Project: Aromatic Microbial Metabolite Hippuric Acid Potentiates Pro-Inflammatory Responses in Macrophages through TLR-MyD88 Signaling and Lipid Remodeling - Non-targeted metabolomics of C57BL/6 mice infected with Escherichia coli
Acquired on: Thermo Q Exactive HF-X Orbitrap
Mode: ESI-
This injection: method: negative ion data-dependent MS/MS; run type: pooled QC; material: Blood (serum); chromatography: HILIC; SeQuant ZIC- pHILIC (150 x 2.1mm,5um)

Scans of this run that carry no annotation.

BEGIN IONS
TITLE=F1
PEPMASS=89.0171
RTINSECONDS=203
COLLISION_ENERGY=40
69.067 49
71.014 100
END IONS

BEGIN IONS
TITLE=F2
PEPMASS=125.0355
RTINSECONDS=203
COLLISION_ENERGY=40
58.947 31
73.596 35
112.086 37
125.036 100
END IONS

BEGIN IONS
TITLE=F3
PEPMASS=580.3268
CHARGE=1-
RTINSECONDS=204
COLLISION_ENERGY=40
75.041 18
78.959 100
152.996 88
262.227 16
279.234 84
433.236 70
459.254 27
518.500 19
END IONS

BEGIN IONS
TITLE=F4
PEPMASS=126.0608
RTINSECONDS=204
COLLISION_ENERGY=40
55.387 19
56.846 19
83.381 21
105.073 24
126.061 100
END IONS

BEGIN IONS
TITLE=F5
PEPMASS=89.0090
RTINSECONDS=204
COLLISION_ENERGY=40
66.955 77
71.014 100
END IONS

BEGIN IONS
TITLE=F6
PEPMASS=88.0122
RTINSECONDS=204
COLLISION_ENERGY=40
54.895 39
61.013 41
64.011 39
88.012 100
END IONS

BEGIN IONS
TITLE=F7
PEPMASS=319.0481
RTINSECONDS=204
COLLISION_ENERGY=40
71.014 7
98.939 9
113.926 7
114.935 8
115.021 18
116.929 22
117.929 18
157.032 8
172.018 10
247.063 100
END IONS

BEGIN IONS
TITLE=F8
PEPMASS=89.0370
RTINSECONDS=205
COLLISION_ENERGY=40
87.009 100
END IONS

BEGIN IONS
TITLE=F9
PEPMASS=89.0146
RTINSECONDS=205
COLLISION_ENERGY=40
71.014 100
72.993 16
87.009 66
END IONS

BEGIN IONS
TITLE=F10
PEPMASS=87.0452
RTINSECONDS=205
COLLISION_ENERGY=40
57.802 22
64.233 21
65.855 24
68.133 23
87.045 100
END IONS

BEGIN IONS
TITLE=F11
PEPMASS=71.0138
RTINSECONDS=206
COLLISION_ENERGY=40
51.808 4
71.014 100
END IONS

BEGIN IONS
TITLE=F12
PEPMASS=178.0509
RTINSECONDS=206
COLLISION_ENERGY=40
64.945 4
78.959 3
79.957 11
90.924 35
108.934 16
132.046 6
134.061 100
134.914 14
163.076 7
178.051 74
END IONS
